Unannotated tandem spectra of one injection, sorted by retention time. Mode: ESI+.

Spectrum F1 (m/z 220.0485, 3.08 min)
204.037 88
202.022 414
186.027 92
184.012 127
147.069 80
146.064 999
132.049 86
129.057 65
128.054 394
107.053 111

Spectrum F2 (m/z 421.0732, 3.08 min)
284.047 130
267.041 117
266.037 999
248.027 502
240.059 193
238.043 138
230.017 207
222.048 138
146.065 133
136.081 189

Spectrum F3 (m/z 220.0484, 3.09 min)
204.036 104
202.022 329
184.010 194
174.024 113
156.061 131
147.068 107
146.064 999
132.050 125
128.055 401
107.054 122

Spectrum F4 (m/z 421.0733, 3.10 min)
339.230 470
321.220 189
276.199 388
266.037 999
248.027 531
240.058 165
238.043 167
230.016 240
146.064 187
136.081 253

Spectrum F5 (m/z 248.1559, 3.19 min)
226.097 128
225.095 999
210.071 137
155.122 574
131.054 111
113.076 112
112.117 257
107.054 194
91.060 86
84.087 139

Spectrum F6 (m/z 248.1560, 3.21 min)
226.098 142
225.095 999
210.071 170
155.123 552
131.054 105
113.076 119
112.117 238
107.055 126
91.060 93
84.087 141

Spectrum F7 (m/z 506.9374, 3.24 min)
374.195 683
342.169 547
289.143 999
267.101 340
257.117 395
221.097 632
195.081 579
177.106 443
136.081 358
86.103 350

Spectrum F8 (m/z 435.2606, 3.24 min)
318.181 484
241.043 333
227.105 930
204.138 657
199.112 829
185.169 803
136.081 315
129.107 368
120.086 648
86.103 999

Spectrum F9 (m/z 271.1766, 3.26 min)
223.031 137
191.075 412
165.096 232
163.080 191
155.123 530
150.072 508
121.070 166
112.117 343
107.054 999
84.087 155

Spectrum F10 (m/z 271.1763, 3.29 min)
191.075 460
165.095 204
163.079 191
155.122 491
150.072 514
135.048 179
121.070 145
112.117 485
107.054 999
84.087 216

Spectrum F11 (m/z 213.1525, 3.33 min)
195.096 100
149.137 48
136.125 85
135.121 999
133.106 117
107.090 175
93.075 275
91.058 69
81.076 46
79.061 155

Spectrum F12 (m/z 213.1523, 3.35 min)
151.117 113
136.124 97
135.122 999
133.107 230
107.091 159
105.075 96
93.075 389
91.060 154
81.076 89
79.061 183

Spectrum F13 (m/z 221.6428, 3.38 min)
206.122 203
163.063 43
162.059 422
144.049 84
134.064 70
121.070 49
116.055 40
108.058 65
107.054 999
72.088 33

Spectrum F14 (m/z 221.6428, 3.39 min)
206.122 229
162.060 406
144.050 83
134.065 62
121.070 41
116.054 39
108.058 57
107.055 999
105.051 36
72.087 31

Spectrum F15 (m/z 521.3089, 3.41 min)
374.194 320
289.143 424
221.096 357
204.105 357
195.081 370
185.133 387
159.096 999
136.081 549
130.070 363
86.103 470

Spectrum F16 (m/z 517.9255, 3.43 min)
392.205 265
374.195 375
342.170 479
289.142 836
257.116 270
221.097 309
195.081 263
159.096 999
136.082 322
130.070 390

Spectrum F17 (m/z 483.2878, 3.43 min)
481.264 507
239.142 249
226.121 452
211.148 495
197.132 247
187.148 999
136.081 389
120.087 266
110.076 313
86.102 402

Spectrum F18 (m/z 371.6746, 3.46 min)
245.132 392
218.141 149
217.138 954
181.064 191
153.071 508
120.086 410
111.061 169
110.077 999
86.102 378
70.072 204

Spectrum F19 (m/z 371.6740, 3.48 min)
245.131 378
217.138 981
171.027 172
170.097 187
153.071 517
120.086 596
110.077 999
86.102 348
84.050 183
70.072 211

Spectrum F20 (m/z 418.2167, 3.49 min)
289.145 165
221.096 188
187.149 230
170.065 506
159.096 999
143.122 165
132.086 448
130.069 395
120.086 167
86.102 261

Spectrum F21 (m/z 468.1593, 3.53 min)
468.160 941
455.256 450
307.206 92
277.194 75
250.148 190
236.132 340
206.122 999
177.058 97
137.064 150
107.055 96

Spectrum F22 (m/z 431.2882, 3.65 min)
429.248 335
273.129 377
217.137 192
216.126 200
187.112 356
173.133 239
159.117 999
159.098 233
110.076 328
86.102 452

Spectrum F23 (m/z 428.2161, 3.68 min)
291.135 137
274.130 236
273.126 999
255.116 171
217.136 202
216.128 448
159.071 149
136.080 126
110.076 269
86.102 250

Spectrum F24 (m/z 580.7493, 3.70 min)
401.155 157
289.178 201
288.069 117
263.143 146
245.131 216
217.138 177
176.097 364
154.066 129
120.086 205
110.077 999

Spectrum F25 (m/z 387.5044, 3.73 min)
385.224 236
288.068 289
260.073 216
217.138 344
180.106 999
124.082 183
120.085 570
110.077 845
86.103 235
70.073 214

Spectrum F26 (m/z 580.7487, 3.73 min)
317.175 197
289.180 333
263.142 322
245.132 167
217.138 230
176.096 568
120.086 267
116.076 189
110.076 999
86.102 199

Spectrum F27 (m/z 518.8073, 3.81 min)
263.143 406
239.144 530
231.175 211
229.159 284
211.148 999
183.154 179
120.086 715
118.092 274
116.076 362
86.103 238

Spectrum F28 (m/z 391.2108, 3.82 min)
391.215 230
245.095 154
199.185 200
170.065 325
160.099 135
159.096 999
144.085 224
132.085 306
130.070 362
86.102 469

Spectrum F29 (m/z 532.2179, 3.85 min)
532.218 999
530.197 42
263.142 56
245.153 68
225.164 46
132.070 55
130.091 55
120.086 65
116.076 87
86.102 50

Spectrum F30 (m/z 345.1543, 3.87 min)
345.155 999
327.102 153
309.087 160
299.107 196
287.147 118
281.091 143
274.139 139
273.134 988
120.086 100
86.100 109

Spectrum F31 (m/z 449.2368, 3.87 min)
449.239 920
378.221 151
377.217 999
185.133 127
180.108 124
166.089 100
159.096 155
157.138 176
120.086 263
86.102 121

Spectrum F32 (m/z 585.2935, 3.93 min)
585.293 473
541.268 125
295.169 227
181.102 108
167.058 111
166.055 999
138.060 109
126.059 57
120.086 101
116.076 78

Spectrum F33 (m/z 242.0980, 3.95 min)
229.089 88
215.027 214
211.079 65
197.016 398
179.006 380
160.996 243
150.072 65
138.068 75
137.065 999
122.041 196

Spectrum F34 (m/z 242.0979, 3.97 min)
229.090 117
215.026 268
211.080 86
197.017 409
179.005 430
160.996 233
150.071 89
138.068 102
137.065 999
122.041 199

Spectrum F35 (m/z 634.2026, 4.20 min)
555.248 25
554.247 72
552.230 23
538.237 92
537.239 329
536.236 999
535.223 31
534.221 124
522.245 32
518.227 35

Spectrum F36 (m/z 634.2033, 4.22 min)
555.254 24
554.246 92
538.237 85
537.240 293
536.237 999
535.223 34
534.222 115
522.248 25
518.226 32
500.215 21

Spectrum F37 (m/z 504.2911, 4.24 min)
263.142 284
241.159 365
214.167 103
213.164 999
197.132 72
169.138 266
127.091 48
120.085 204
116.076 213
112.117 111

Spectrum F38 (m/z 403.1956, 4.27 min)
403.195 924
357.164 26
346.197 27
345.192 101
332.179 201
331.175 999
273.170 90
273.134 22
120.086 41
107.092 42

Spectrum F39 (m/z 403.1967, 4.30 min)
403.195 988
401.288 61
345.191 166
332.179 325
331.176 999
308.176 58
273.170 114
209.106 89
120.086 169
110.076 57

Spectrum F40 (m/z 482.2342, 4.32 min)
462.271 103
279.174 213
253.159 289
226.167 208
225.164 999
209.132 159
181.138 518
169.139 134
126.027 122
86.102 112

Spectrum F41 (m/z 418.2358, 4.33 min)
333.072 179
319.227 300
296.147 199
295.147 999
294.141 269
263.146 120
181.140 156
120.086 488
116.076 240
86.103 202

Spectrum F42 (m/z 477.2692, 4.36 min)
477.269 999
433.160 21
406.252 153
405.248 725
369.194 42
352.192 24
351.188 76
247.088 23
187.151 24
120.086 27

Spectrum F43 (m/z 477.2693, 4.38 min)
477.269 999
451.168 25
407.253 36
406.254 175
405.248 799
369.197 57
352.193 27
351.188 60
333.177 33
225.165 25

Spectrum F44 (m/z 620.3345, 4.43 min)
520.271 448
502.261 391
484.251 366
472.283 679
466.235 355
455.268 357
454.272 856
277.195 844
206.122 999
148.008 313

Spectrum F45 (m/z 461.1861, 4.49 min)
461.186 999
393.160 113
384.156 85
373.146 87
364.147 104
323.095 92
304.195 137
148.067 103
137.064 163
130.055 124

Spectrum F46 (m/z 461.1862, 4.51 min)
461.188 999
459.281 190
459.247 168
373.150 170
372.157 180
364.142 161
304.194 187
148.066 228
137.065 189
130.054 436

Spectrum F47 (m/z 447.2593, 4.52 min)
447.259 999
445.256 39
376.242 200
375.238 904
351.188 49
156.082 40
140.112 46
134.033 45
124.080 80
110.076 64

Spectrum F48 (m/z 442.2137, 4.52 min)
375.238 589
323.097 346
267.174 213
250.147 343
206.119 169
201.059 188
177.059 999
145.032 341
137.065 677
124.080 159

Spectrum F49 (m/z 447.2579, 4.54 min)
447.258 974
376.242 220
375.238 999
253.196 29
223.138 28
156.081 29
140.112 36
136.066 27
124.081 65
110.078 36

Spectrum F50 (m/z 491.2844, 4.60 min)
491.284 999
489.320 27
421.273 29
420.268 190
419.264 737
369.196 54
351.186 54
261.163 38
233.169 99
120.086 35

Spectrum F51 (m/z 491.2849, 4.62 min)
491.284 999
489.311 28
421.269 29
420.268 154
419.264 757
369.197 42
351.186 51
261.163 27
233.167 75
120.086 64

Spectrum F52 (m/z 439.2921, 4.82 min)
437.226 77
277.184 231
249.187 75
177.059 81
137.065 209
132.080 95
131.076 999
123.049 195
103.080 161
85.034 161

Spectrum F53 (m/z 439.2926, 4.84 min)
371.213 107
351.090 241
308.072 367
277.182 120
151.079 105
137.065 999
132.080 142
131.075 949
123.050 105
103.082 247

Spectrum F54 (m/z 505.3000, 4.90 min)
505.301 999
503.303 38
435.280 14
434.283 166
433.280 663
375.234 14
355.265 23
159.123 14

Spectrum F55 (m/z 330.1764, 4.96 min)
330.174 62
270.156 63
260.041 65
226.185 116
226.137 88
225.135 999
209.158 116
208.175 357
141.132 169
139.025 104

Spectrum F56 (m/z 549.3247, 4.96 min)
549.326 999
547.359 238
546.346 47
491.322 27
478.309 82
477.306 309
463.217 29
455.315 37
445.213 40
427.193 35

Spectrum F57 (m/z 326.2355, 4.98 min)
324.235 999
177.132 124
159.122 165
149.138 148
135.122 207
133.106 270
132.106 240
131.091 131
107.091 146
86.102 306

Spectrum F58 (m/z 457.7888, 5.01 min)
455.265 111
455.229 70
447.242 114
431.272 108
389.254 999
387.236 84
363.214 69
355.268 130
159.122 85
149.102 148

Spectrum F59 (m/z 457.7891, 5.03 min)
455.261 108
447.246 77
390.253 80
389.253 999
387.239 100
363.222 81
351.187 74
159.121 78
149.100 218
133.106 79

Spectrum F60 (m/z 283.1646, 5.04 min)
233.135 257
224.128 999
215.123 823
206.118 567
200.118 185
187.111 158
159.120 243
145.106 180
105.075 184
81.076 157

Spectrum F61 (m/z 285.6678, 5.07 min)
233.134 354
224.129 999
215.123 632
206.118 468
200.119 151
197.112 134
196.115 122
187.111 188
159.121 165
107.090 122

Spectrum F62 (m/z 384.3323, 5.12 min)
366.322 124
365.317 409
349.295 247
348.293 999
133.106 87
109.107 87
105.076 76
95.091 89
93.075 77
72.087 177

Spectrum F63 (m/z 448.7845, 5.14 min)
447.244 999
446.281 89
430.236 88
429.233 345
411.225 80
356.269 66
355.265 260
161.138 58
159.121 137
147.120 54

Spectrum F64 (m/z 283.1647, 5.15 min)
233.134 294
224.128 999
215.123 824
206.118 422
200.117 215
196.100 183
159.121 213
145.105 132
133.106 135
95.090 148

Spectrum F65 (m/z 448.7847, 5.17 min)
447.244 999
446.275 124
430.238 94
429.233 324
411.224 109
356.270 114
355.266 268
159.122 125
140.110 97
124.081 160

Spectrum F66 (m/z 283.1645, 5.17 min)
233.134 284
224.129 999
215.124 753
206.119 455
200.118 127
197.114 168
159.122 191
145.106 112
105.075 125
95.091 140

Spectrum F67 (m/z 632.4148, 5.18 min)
632.416 999
536.239 142
483.266 132
465.251 217
448.248 113
447.244 373
429.232 123
373.276 158
356.271 130
355.266 495

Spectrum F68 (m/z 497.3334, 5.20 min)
465.256 141
462.270 136
417.239 114
337.262 121
159.120 154
149.102 363
147.121 126
131.075 999
126.028 149
103.080 216

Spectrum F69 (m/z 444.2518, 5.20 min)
444.252 211
252.182 119
251.180 430
207.153 140
148.067 84
140.111 171
139.101 101
138.096 999
124.080 112
122.065 202

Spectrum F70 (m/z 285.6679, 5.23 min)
233.134 277
224.129 999
215.123 697
206.119 409
200.119 116
197.113 126
187.109 106
159.122 144
147.121 121
105.075 144

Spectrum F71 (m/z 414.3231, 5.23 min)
414.322 999
387.207 189
369.203 125
161.137 132
145.104 138
144.107 190
135.121 187
133.106 170
105.075 144
85.035 568

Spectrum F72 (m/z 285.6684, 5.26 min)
233.134 282
224.128 999
215.123 639
206.118 441
197.112 164
196.097 119
159.122 179
145.107 126
95.091 119
81.076 126

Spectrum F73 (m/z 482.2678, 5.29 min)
353.203 638
335.192 999
317.184 327
290.199 208
289.195 714
245.168 176
188.147 337
176.111 848
169.138 194
158.101 324

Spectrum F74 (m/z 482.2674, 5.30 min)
353.203 650
335.193 999
317.184 315
290.198 174
289.195 691
245.168 192
188.148 323
176.111 732
169.138 171
158.101 337

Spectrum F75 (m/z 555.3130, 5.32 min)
555.311 999
553.332 72
334.217 84
333.209 223
277.091 74
189.169 107
144.107 112
133.106 82
130.056 257
85.034 136

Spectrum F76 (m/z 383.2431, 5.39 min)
383.243 999
367.334 99
363.302 105
350.308 186
348.291 30
346.276 115
292.229 32
275.203 52
163.081 70
151.080 94

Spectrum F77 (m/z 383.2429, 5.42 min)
383.243 999
367.335 120
364.309 73
363.304 251
350.310 213
346.278 215
275.205 83
163.080 104
151.080 91
135.085 72

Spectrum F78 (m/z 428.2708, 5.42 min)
411.223 83
373.277 159
356.270 285
355.266 999
213.167 105
199.152 95
159.121 105
147.122 87
145.107 89
85.035 113

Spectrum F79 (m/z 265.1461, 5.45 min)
233.132 295
224.129 999
215.123 379
206.118 280
170.083 287
169.075 156
149.100 179
145.106 145
107.091 231
105.075 184

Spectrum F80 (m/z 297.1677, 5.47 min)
232.136 97
209.072 89
203.115 339
174.096 383
163.080 133
160.062 85
154.080 181
134.063 74
124.052 108
123.049 999

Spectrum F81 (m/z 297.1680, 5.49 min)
232.137 138
203.116 439
191.064 115
174.096 478
163.080 129
154.080 260
153.071 112
133.022 93
124.052 97
123.049 999

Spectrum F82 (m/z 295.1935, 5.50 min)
277.182 83
224.129 152
209.078 115
203.116 327
174.096 284
170.083 97
154.079 170
134.063 117
123.049 999
107.092 138

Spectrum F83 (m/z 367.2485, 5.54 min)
367.248 999
365.269 39
365.224 44
334.310 42
330.285 26
159.121 27
121.107 25
109.108 40
107.093 35
95.092 41

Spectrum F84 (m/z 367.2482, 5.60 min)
367.249 999
365.319 136
365.267 126
365.231 114
349.296 53
348.296 152
105.075 48
91.061 45
85.034 70
72.086 48

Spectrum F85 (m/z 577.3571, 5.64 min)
577.358 999
575.342 203
507.340 14
506.341 126
505.336 365
504.322 21
503.320 72
495.351 23
494.349 57
333.246 19

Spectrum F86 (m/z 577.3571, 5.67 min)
577.357 999
575.339 111
507.342 18
506.342 98
505.336 392
503.323 28
495.355 21
494.349 49
483.283 14
333.242 17

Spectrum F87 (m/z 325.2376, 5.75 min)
325.238 999
238.005 134
232.139 163
220.000 102
203.116 147
174.096 137
153.072 104
121.107 109
109.106 129
105.074 107

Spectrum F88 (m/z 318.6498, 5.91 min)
282.033 421
264.021 252
240.022 319
222.011 999
203.999 609
165.095 197
159.121 170
147.123 195
145.105 186
95.091 188

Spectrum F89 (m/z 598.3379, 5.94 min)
356.269 255
355.266 709
209.067 79
208.064 715
191.057 96
190.054 678
163.064 90
162.060 642
147.069 96
146.065 999

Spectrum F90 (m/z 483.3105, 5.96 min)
483.311 999
460.207 43
354.206 45
353.200 71
336.195 45
335.193 181
333.243 102
317.184 52
189.129 49
149.100 85

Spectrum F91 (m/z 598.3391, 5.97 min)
356.268 229
355.266 890
209.069 98
208.065 813
191.057 85
190.054 700
163.063 112
162.059 701
147.068 118
146.065 999

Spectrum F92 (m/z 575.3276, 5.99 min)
412.260 134
347.180 106
319.187 286
300.183 133
299.179 527
272.187 251
271.184 999
229.157 110
172.120 144
158.102 119

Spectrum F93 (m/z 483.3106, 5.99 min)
483.311 999
481.292 111
478.212 49
354.207 46
353.202 142
335.192 286
333.245 70
317.183 113
189.134 84
149.100 130

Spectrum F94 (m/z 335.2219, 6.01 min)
335.223 362
205.126 70
191.109 155
189.103 58
177.095 96
152.084 96
151.081 999
151.051 59
123.086 96
105.075 61

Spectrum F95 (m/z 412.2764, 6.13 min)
395.227 144
358.285 284
357.281 999
275.205 91
247.173 134
215.183 131
161.137 109
147.121 116
135.122 154
121.106 94

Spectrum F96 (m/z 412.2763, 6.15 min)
395.225 126
358.285 257
357.280 999
247.172 136
215.183 111
161.136 127
147.121 198
133.107 107
109.106 104
107.091 113

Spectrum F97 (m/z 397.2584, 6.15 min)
397.258 999
358.288 31
357.283 113
229.199 27
215.182 34
175.154 31
161.137 28
147.122 26
133.106 26
107.092 26

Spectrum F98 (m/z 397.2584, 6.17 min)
397.259 999
358.285 43
357.280 146
215.182 48
149.137 57
147.121 40
135.121 70
133.105 51
107.091 51
85.035 123

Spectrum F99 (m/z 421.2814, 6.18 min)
357.277 75
323.197 70
203.148 86
189.132 79
163.117 72
159.118 98
150.105 72
149.137 108
149.101 999
107.090 106

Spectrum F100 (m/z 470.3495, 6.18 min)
470.350 999
379.251 152
361.240 98
278.224 91
277.219 350
147.121 78
144.106 139
135.122 183
121.106 121
85.034 363

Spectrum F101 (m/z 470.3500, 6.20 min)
470.350 999
379.251 95
278.223 84
277.221 282
259.209 85
161.137 90
144.108 117
135.122 159
121.106 143
85.034 409

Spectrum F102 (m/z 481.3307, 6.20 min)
481.330 999
437.266 64
398.276 30
397.273 87
341.211 33
313.220 34
308.288 38
307.285 322
306.283 796
149.100 42

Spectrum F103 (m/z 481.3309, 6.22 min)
481.331 999
437.264 54
398.277 24
397.273 98
313.215 24
308.288 22
307.286 226
306.282 629
184.078 38
149.101 35

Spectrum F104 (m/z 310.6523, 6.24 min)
266.036 999
248.026 643
240.060 257
238.041 382
230.017 281
222.047 285
220.033 301
204.039 156
186.027 223
123.049 298

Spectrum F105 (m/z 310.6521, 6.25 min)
266.037 999
248.027 497
240.058 236
238.043 378
230.016 233
222.048 185
220.033 283
202.021 168
186.026 154
123.049 362

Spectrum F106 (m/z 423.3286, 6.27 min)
203.145 64
189.132 108
159.123 99
150.104 125
149.139 69
149.100 999
123.049 56
121.104 61
95.091 79
81.077 66

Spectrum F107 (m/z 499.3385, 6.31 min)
499.339 999
497.806 170
497.315 500
479.315 19
461.794 46
461.293 92
407.279 21
333.241 44
275.203 15
195.008 31

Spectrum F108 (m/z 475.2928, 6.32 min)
475.290 999
467.268 176
450.263 156
449.257 387
439.782 206
439.278 311
431.247 336
306.282 986
189.132 161
149.100 309

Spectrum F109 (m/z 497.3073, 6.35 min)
497.313 999
495.311 278
461.794 155
461.295 219
449.261 92
367.220 136
353.204 60
333.243 76
184.078 157
131.075 60

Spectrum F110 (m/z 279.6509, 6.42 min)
216.981 182
198.972 278
184.078 999
180.962 257
154.947 210
136.936 267
131.007 217
125.005 246
112.996 236
104.112 459

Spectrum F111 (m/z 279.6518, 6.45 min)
216.982 283
198.971 246
184.078 999
180.961 317
154.947 280
136.935 322
131.006 220
125.004 211
112.996 232
104.112 462

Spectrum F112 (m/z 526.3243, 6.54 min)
526.325 999
491.322 46
490.815 177
490.314 272
259.140 48
230.124 60
222.132 24
201.099 39
165.092 44
131.075 76

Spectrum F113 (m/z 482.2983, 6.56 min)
482.299 703
480.280 54
446.789 149
446.289 227
309.300 219
308.298 999
307.285 43
184.078 80
149.101 84
131.074 85

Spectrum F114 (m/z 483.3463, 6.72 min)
483.346 999
481.331 127
463.281 8
409.272 9
339.291 27
333.243 13
309.299 18
308.297 47
241.154 8
149.101 8

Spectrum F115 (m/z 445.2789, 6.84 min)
445.279 999
409.772 127
409.269 196
259.140 82
230.119 124
223.132 94
201.100 124
189.131 168
174.096 114
149.100 365

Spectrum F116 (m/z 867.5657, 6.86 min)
867.567 999
796.556 10
795.545 25
131.075 18

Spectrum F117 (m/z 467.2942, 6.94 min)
467.293 999
465.302 239
464.301 43
427.283 71
411.364 51
293.303 52
191.111 41
189.131 106
151.078 41
149.101 113

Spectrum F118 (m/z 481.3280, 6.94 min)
481.331 999
479.299 23
317.246 104
308.298 41
224.095 38
187.041 58
184.077 63
165.095 24
125.007 27
104.112 53

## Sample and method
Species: Mus musculus
Acquired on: impact
Preparation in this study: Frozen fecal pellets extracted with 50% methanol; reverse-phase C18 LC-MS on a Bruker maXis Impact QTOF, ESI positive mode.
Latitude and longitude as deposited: 32.84 N, 117.26 W
Health: healthy
Material: feces
Treatment: uninfected control
Extract: 50% methanol
Time: day 10 post-infection
Infection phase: post
Method: LC-MS C18 positive ESI, maXis Impact
